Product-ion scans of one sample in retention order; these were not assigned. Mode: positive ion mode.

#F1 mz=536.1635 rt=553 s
(50.0506 5%)
(52.0742 5%)
(73.0472 11%)
(149.0443 50%)
(167.0555 13%)
(225.7637 6%)
(227.2044 7%)
(281.0512 46%)
(291.6867 9%)
(299.0608 100%)
(344.9728 19%)
(354.3893 7%)
(359.0254 9%)

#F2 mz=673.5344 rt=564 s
(75.0266 100%)
(76.0260 2%)
(93.0369 28%)
(117.0730 39%)
(149.0444 3%)
(167.0555 2%)
(286.2188 17%)
(304.2293 24%)
(305.2330 3%)
(328.2654 12%)
(329.2689 2%)
(360.2369 9%)

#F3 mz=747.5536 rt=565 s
(72.9169 1%)
(74.0970 2%)
(75.0266 100%)
(76.0262 1%)
(77.0300 1%)
(93.0369 33%)
(117.0730 47%)
(126.0797 1%)
(147.8623 2%)
(149.0434 1%)
(223.0641 8%)
(225.0437 3%)
(286.2191 17%)
(304.2295 25%)
(328.2658 12%)
(360.2396 6%)
(475.2615 2%)
(538.3404 2%)
(725.9869 2%)

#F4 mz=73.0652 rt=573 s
(52.0777 11%)
(56.1259 12%)
(58.2771 12%)
(73.0653 100%)

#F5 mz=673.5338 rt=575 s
(75.0266 100%)
(76.0260 3%)
(93.0369 27%)
(117.0730 39%)
(149.0447 3%)
(167.0555 2%)
(286.2188 13%)
(304.2291 25%)
(305.2325 2%)
(328.2655 9%)
(360.2368 9%)

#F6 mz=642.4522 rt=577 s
(75.0265 100%)
(93.0370 31%)
(117.0729 26%)
(130.8966 3%)
(140.1142 4%)
(149.0229 18%)
(170.1168 4%)
(216.9625 4%)
(286.2190 8%)
(304.2294 30%)
(315.1960 6%)
(378.4477 5%)
(467.6611 5%)

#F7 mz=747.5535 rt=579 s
(75.0266 100%)
(76.0261 1%)
(93.0369 26%)
(117.0730 39%)
(149.0447 1%)
(223.0625 7%)
(225.0428 4%)
(227.1272 2%)
(286.2194 13%)
(304.2288 24%)
(315.1916 2%)
(328.2661 11%)
(360.2378 4%)

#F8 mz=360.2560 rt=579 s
(75.0266 39%)
(123.9421 15%)
(149.0444 100%)
(163.0754 77%)
(167.0550 28%)
(198.1142 16%)
(256.2078 21%)
(289.2070 18%)
(306.7188 20%)
(349.7936 21%)

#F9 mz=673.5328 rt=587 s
(75.0266 100%)
(76.0260 2%)
(93.0369 27%)
(117.0730 39%)
(149.0445 3%)
(286.2188 17%)
(287.2210 2%)
(304.2293 26%)
(305.2315 2%)
(328.2652 9%)
(329.2692 2%)
(360.2367 10%)

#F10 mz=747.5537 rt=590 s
(74.0969 4%)
(75.0266 100%)
(76.0260 1%)
(89.0600 5%)
(93.0369 31%)
(117.0730 41%)
(133.0861 1%)
(223.0636 8%)
(225.0420 6%)
(227.1283 1%)
(286.2191 12%)
(304.2293 26%)
(328.2654 15%)
(360.2368 6%)
(455.7564 1%)

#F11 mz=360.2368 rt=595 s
(61.0564 3%)
(75.0265 8%)
(86.9046 3%)
(105.0337 13%)
(142.9702 3%)
(149.0440 22%)
(159.8699 3%)
(163.0746 29%)
(167.0553 18%)
(174.0564 3%)
(331.1000 3%)
(360.2363 100%)

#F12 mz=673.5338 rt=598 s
(75.0266 100%)
(76.0262 2%)
(93.0369 28%)
(117.0730 38%)
(149.0444 4%)
(167.0548 2%)
(286.2190 14%)
(304.2293 25%)
(305.2321 2%)
(328.2653 11%)
(329.2688 1%)
(360.2367 10%)
(361.2414 2%)

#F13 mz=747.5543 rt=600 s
(74.0970 3%)
(75.0266 100%)
(76.0262 1%)
(89.0600 5%)
(93.0370 26%)
(117.0730 37%)
(133.0857 4%)
(149.0459 1%)
(223.0633 9%)
(225.0423 2%)
(248.9804 1%)
(286.2190 13%)
(304.2293 22%)
(305.2308 2%)
(328.2664 11%)
(360.2379 5%)
(683.8832 1%)
(721.0002 1%)

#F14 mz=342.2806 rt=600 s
(50.9761 5%)
(75.0266 100%)
(93.0368 16%)
(105.0337 17%)
(113.9319 8%)
(117.0729 12%)
(191.0655 8%)
(193.1758 8%)
(249.2271 9%)
(275.0419 9%)
(301.1393 12%)
(332.9400 10%)

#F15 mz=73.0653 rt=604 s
(50.6373 10%)
(56.0500 14%)
(59.7927 9%)
(66.1683 12%)
(73.0653 100%)

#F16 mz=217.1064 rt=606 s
(57.0705 4%)
(69.0705 58%)
(72.9190 4%)
(73.0652 6%)
(83.0497 17%)
(89.0602 6%)
(95.0861 3%)
(101.0603 6%)
(111.0443 49%)
(111.1167 40%)
(129.0545 4%)
(129.0702 5%)
(155.0699 74%)
(173.0806 78%)
(217.1054 100%)

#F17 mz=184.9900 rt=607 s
(55.0550 1%)
(57.0706 2%)
(59.0294 1%)
(63.0338 1%)
(69.0453 23%)
(69.0702 2%)
(71.0861 2%)
(75.0266 28%)
(81.0701 2%)
(83.0861 2%)
(93.0370 8%)
(93.0703 3%)
(97.1009 2%)
(98.9615 5%)
(99.9695 15%)
(107.0855 2%)
(114.9563 6%)
(115.9645 2%)
(116.9717 3%)
(117.9798 19%)
(121.1012 2%)
(123.1166 2%)
(127.9757 2%)
(143.0632 71%)
(143.9588 7%)
(149.0965 2%)
(149.1324 3%)
(167.0995 100%)
(167.1423 1%)
(168.1015 6%)
(169.0791 8%)

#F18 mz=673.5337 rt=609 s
(75.0266 100%)
(76.0261 2%)
(93.0369 28%)
(117.0730 38%)
(149.0445 3%)
(167.0558 1%)
(286.2190 13%)
(287.2224 1%)
(304.2294 23%)
(305.2337 2%)
(328.2652 8%)
(360.2372 9%)
(361.2405 1%)

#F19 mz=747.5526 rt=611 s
(74.0970 3%)
(75.0266 100%)
(76.0261 3%)
(93.0369 28%)
(117.0730 42%)
(223.0629 8%)
(225.0432 4%)
(286.2186 12%)
(304.2292 23%)
(305.2326 2%)
(328.2656 12%)
(360.2374 6%)

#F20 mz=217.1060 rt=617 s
(55.0550 4%)
(57.0706 5%)
(69.0705 46%)
(69.9752 4%)
(83.0496 11%)
(83.0862 4%)
(89.0603 7%)
(90.0243 4%)
(101.0602 6%)
(110.8906 5%)
(111.0442 45%)
(111.1171 31%)
(129.0547 6%)
(155.0700 100%)
(173.0805 84%)
(199.0972 7%)
(217.1052 95%)

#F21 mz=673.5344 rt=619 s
(75.0266 100%)
(76.0261 2%)
(93.0370 27%)
(117.0730 42%)
(149.0446 4%)
(167.0551 1%)
(286.2187 13%)
(304.2293 25%)
(305.2328 2%)
(328.2649 12%)
(329.2690 1%)
(360.2367 10%)
(361.2410 1%)

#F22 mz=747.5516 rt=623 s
(74.0968 3%)
(75.0266 100%)
(76.0262 2%)
(93.0369 27%)
(117.0730 45%)
(149.0447 1%)
(223.0633 7%)
(225.0424 4%)
(286.2191 15%)
(304.2292 23%)
(305.2328 2%)
(328.2652 11%)
(360.2364 5%)

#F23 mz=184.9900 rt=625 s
(55.0548 2%)
(57.0705 4%)
(64.0601 2%)
(69.0453 24%)
(69.0704 3%)
(71.0860 3%)
(72.9203 2%)
(75.0266 23%)
(93.0370 6%)
(98.9619 4%)
(99.9695 14%)
(107.0858 3%)
(114.9565 11%)
(116.9721 3%)
(117.9798 28%)
(143.0633 61%)
(143.9591 4%)
(144.0645 2%)
(167.0993 100%)
(167.1429 2%)
(169.0791 9%)

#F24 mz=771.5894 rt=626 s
(73.0034 1%)
(75.0266 23%)
(76.0030 1%)
(90.0235 2%)
(93.0369 4%)
(94.8563 2%)
(96.8669 2%)
(117.0730 7%)
(149.0446 31%)
(152.1407 1%)
(167.0552 14%)
(183.9201 2%)
(286.2199 4%)
(304.2301 8%)
(328.2646 7%)
(358.3020 2%)
(360.2365 100%)
(361.2392 12%)
(601.1832 2%)
(644.1684 2%)
(728.3475 2%)

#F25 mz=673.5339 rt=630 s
(75.0265 100%)
(76.0260 2%)
(76.0301 1%)
(93.0369 24%)
(117.0729 40%)
(149.0447 4%)
(167.0556 1%)
(286.2186 16%)
(287.2217 2%)
(304.2291 21%)
(305.2313 2%)
(328.2647 10%)
(360.2364 9%)

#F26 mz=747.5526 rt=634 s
(74.0969 3%)
(75.0265 100%)
(76.0259 2%)
(93.0369 25%)
(117.0729 41%)
(149.0447 1%)
(223.0636 6%)
(225.0429 4%)
(286.2184 15%)
(304.2293 20%)
(305.2351 2%)
(328.2649 10%)
(360.2345 5%)

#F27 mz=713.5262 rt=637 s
(75.0266 24%)
(79.9190 2%)
(90.0226 2%)
(93.0369 4%)
(117.0729 9%)
(149.0446 3%)
(240.9009 3%)
(286.2190 4%)
(360.2368 11%)
(368.2574 100%)
(369.2605 10%)
(463.4438 3%)
(555.0704 3%)

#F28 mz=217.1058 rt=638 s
(55.0548 5%)
(69.0704 30%)
(72.9165 4%)
(73.1077 4%)
(73.8774 4%)
(83.0495 10%)
(84.0428 4%)
(89.0601 7%)
(94.9401 4%)
(111.0443 29%)
(111.1173 10%)
(113.9366 7%)
(120.0303 5%)
(155.0697 73%)
(173.0804 67%)
(217.1049 100%)

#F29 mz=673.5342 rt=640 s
(75.0266 100%)
(76.0260 2%)
(93.0369 29%)
(117.0730 41%)
(149.0447 3%)
(167.0556 2%)
(286.2188 13%)
(287.2201 1%)
(304.2293 25%)
(305.2319 3%)
(328.2652 10%)
(329.2698 1%)
(360.2368 8%)
(361.2381 1%)

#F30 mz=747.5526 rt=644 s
(74.0969 2%)
(75.0266 100%)
(93.0370 28%)
(117.0731 41%)
(223.0634 7%)
(225.0423 4%)
(286.2188 13%)
(304.2294 22%)
(305.2352 2%)
(328.2654 13%)
(360.2362 5%)

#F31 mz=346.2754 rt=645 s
(71.0859 1%)
(75.0266 100%)
(76.0260 3%)
(76.0300 2%)
(93.0369 22%)
(117.0730 19%)
(230.2108 5%)
(242.2283 4%)
(260.2410 2%)
(286.2188 56%)
(287.2212 10%)
(304.2294 44%)
(305.2320 7%)

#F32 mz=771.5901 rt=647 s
(75.0266 21%)
(80.0019 1%)
(93.0372 3%)
(117.0733 8%)
(149.0446 35%)
(167.0553 15%)
(286.2202 8%)
(304.2304 9%)
(328.2668 10%)
(331.1597 2%)
(360.2370 100%)
(361.2383 16%)
(521.8840 2%)
(529.5335 2%)

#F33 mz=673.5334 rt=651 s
(75.0266 100%)
(76.0261 2%)
(93.0369 27%)
(117.0730 39%)
(149.0445 2%)
(167.0554 1%)
(286.2187 15%)
(287.2220 1%)
(304.2292 22%)
(305.2317 2%)
(328.2650 10%)
(329.2682 2%)
(360.2368 8%)
(361.2409 1%)

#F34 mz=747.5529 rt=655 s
(74.0971 3%)
(75.0266 100%)
(76.0261 2%)
(76.0300 1%)
(93.0370 30%)
(117.0731 44%)
(149.0451 2%)
(223.0634 9%)
(225.0423 4%)
(227.0224 1%)
(286.2191 13%)
(287.2228 1%)
(304.2294 23%)
(305.2331 3%)
(328.2657 11%)
(329.2682 1%)
(360.2374 6%)

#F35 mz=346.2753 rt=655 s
(75.0266 100%)
(76.0261 3%)
(93.0369 30%)
(117.0730 21%)
(230.2111 5%)
(242.2298 4%)
(260.2398 3%)
(286.2188 49%)
(287.2208 8%)
(304.2293 57%)
(305.2324 8%)

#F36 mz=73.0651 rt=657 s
(50.6373 25%)
(62.3252 20%)
(62.9519 19%)
(73.0653 100%)

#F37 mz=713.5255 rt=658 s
(72.9192 4%)
(75.0266 18%)
(89.0597 3%)
(93.0373 6%)
(117.0731 7%)
(120.1041 4%)
(242.0956 4%)
(360.2366 14%)
(368.2577 100%)
(369.2621 13%)
(371.0938 4%)
(392.6596 4%)
(602.6232 4%)
(681.3284 4%)
(693.5042 4%)

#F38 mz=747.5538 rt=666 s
(74.0969 2%)
(75.0266 100%)
(76.0261 3%)
(93.0370 29%)
(117.0731 40%)
(149.0452 1%)
(223.0631 7%)
(225.0428 4%)
(227.0225 2%)
(286.2189 12%)
(304.2294 22%)
(305.2312 2%)
(328.2652 10%)
(360.2363 5%)

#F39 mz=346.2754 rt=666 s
(57.0705 2%)
(71.0860 1%)
(75.0266 100%)
(76.0261 4%)
(76.0301 1%)
(93.0369 34%)
(117.0730 22%)
(230.2109 4%)
(242.2291 5%)
(260.2401 3%)
(286.2189 39%)
(287.2214 6%)
(304.2293 59%)
(305.2318 9%)

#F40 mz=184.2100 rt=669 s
(55.0549 2%)
(69.0452 21%)
(69.0704 4%)
(75.0265 20%)
(83.0858 2%)
(93.0368 7%)
(97.1015 1%)
(99.9696 5%)
(107.0855 1%)
(109.1025 1%)
(114.9567 1%)
(117.9800 7%)
(143.0632 50%)
(143.9587 2%)
(167.0994 100%)
(169.0663 1%)
(169.0782 9%)

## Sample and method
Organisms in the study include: Bacteria, Fungi
Instrument: Q Exactive Plus
Study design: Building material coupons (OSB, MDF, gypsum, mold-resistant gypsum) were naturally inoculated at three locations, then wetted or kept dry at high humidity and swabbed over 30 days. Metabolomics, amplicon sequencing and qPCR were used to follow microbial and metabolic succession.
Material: building material coupon swab
Setting: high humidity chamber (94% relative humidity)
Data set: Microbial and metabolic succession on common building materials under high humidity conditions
